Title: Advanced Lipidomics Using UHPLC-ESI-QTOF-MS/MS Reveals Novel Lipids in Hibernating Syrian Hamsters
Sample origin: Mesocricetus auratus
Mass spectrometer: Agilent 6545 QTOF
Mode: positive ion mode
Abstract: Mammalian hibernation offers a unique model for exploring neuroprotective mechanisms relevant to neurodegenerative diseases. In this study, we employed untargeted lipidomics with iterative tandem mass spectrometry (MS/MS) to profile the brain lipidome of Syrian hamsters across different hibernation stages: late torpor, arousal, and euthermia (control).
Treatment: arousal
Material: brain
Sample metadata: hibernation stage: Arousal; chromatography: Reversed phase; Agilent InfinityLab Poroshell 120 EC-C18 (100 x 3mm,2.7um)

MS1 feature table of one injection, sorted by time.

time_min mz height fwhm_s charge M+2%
11.66 590.547 1.7e3 5 - -
11.66 840.570 1.4e3 13 1 -
11.66 429.374 1.1e3 46 - -
11.66 640.536 1.1e3 13 - -
11.66 799.542 9.3e2 12 - -
11.66 409.372 8.8e2 43 - -
11.66 485.439 8.3e2 40 - -
11.67 818.590 3.0e3 14 1 -
11.67 864.646 2.3e3 6 1 -
11.67 850.617 2.2e3 4 - -
11.67 431.392 1.6e3 419 - -
11.67 916.646 1.5e3 4 - -
11.67 824.602 1.2e3 4 - -
11.67 711.591 9.6e2 16 - -
11.67 398.233 8.4e2 68 - -
11.69 369.384 3.6e3 63 - -
11.69 760.628 3.6e3 5 - -
11.69 742.577 2.7e3 6 1 -
11.69 702.650 1.4e3 4 - -
11.69 190.125 9.2e2 13 - -
11.69 355.369 9.0e2 9 - -
11.69 552.485 8.5e2 17 - -
11.69 713.568 7.4e2 8 - -
11.69 587.465 7.1e2 12 - -
11.69 596.510 6.7e2 10 - -
11.71 419.315 2.4e3 34 - -
11.71 391.351 1.8e3 418 - -
11.71 632.584 1.2e3 7 - -
11.71 888.569 1.0e3 13 - -
11.71 866.662 6.9e2 4 - -
11.72 816.705 3.7e3 4 - -
11.72 840.649 3.4e3 8 1 -
11.72 627.492 2.9e3 41 - -
11.72 628.498 2.6e3 49 1 -
11.72 787.665 2.6e3 4 - -
11.72 385.379 2.3e3 414 1 -
11.72 822.600 2.2e3 5 - -
11.72 658.510 1.9e3 406 - -
11.72 151.096 1.6e3 66 - -
11.72 666.687 1.4e3 4 - -
11.72 479.405 1.1e3 35 - -
11.72 358.367 1.0e3 26 - -
11.72 792.605 1.0e3 5 - -
11.72 667.600 9.5e2 15 - -
11.72 393.296 9.0e2 31 - -
11.72 829.666 8.7e2 6 - -
11.72 508.457 8.7e2 34 - -
11.74 580.566 3.2e3 4 - -
11.74 602.548 2.4e3 4 - -
11.74 562.557 2.1e3 5 - -
11.74 603.509 1.3e3 15 - -
11.74 732.547 8.3e2 24 - -
11.74 687.559 8.1e2 7 - -
11.74 647.460 6.7e2 9 - -
11.76 408.368 3.0e3 417 - -
11.76 647.501 2.5e3 4 - -
11.76 798.600 2.2e3 6 1 -
11.76 644.494 1.9e3 413 - -
11.76 242.284 1.5e3 75 - -
11.76 672.527 1.2e3 104 - -
11.76 861.666 1.1e3 5 - -
11.76 228.984 9.6e2 6 - -
11.76 131.006 8.9e2 6 - -
11.76 488.395 8.6e2 24 - -
11.76 284.994 7.7e2 7 - -
11.76 295.011 7.2e2 7 - -
11.77 828.587 3.4e3 6 1 -
11.77 799.665 2.8e3 5 - -
11.77 850.571 2.2e3 5 1 -
11.77 494.566 2.1e3 26 1 -
11.77 214.253 2.0e3 408 - -
11.77 371.163 1.3e3 28 - -
11.77 370.387 1.3e3 33 - -
11.77 172.115 1.2e3 221 - -
11.77 579.539 1.1e3 7 - -
11.77 234.185 1.1e3 25 - -
11.77 463.316 1.0e3 49 - -
11.77 241.039 1.0e3 37 - -
11.77 188.968 7.7e2 5 - -
11.77 488.503 7.1e2 4 - -
11.79 149.023 3.6e3 94 - -
11.79 796.665 3.3e3 4 - -
11.79 569.433 3.3e3 5 - -
11.79 906.557 3.2e3 4 1 -
11.79 1097.301 2.7e3 5 1 -
11.79 689.490 2.5e3 4 - -
11.79 1056.275 1.8e3 7 1 84
11.79 395.356 1.2e3 71 - -
11.79 269.035 1.2e3 20 - -
11.79 517.420 1.2e3 42 - -
11.79 421.361 9.9e2 49 - -
11.79 420.319 8.4e2 16 - -
11.81 531.477 2.9e3 5 - -
11.81 690.625 1.7e3 4 - -
11.81 186.994 1.3e3 21 - -
11.81 651.534 1.1e3 4 - -
11.81 357.147 1.1e3 24 - -
11.81 558.429 9.9e2 137 - -
11.81 238.093 9.6e2 25 - -
11.82 447.346 3.1e3 21 1 -
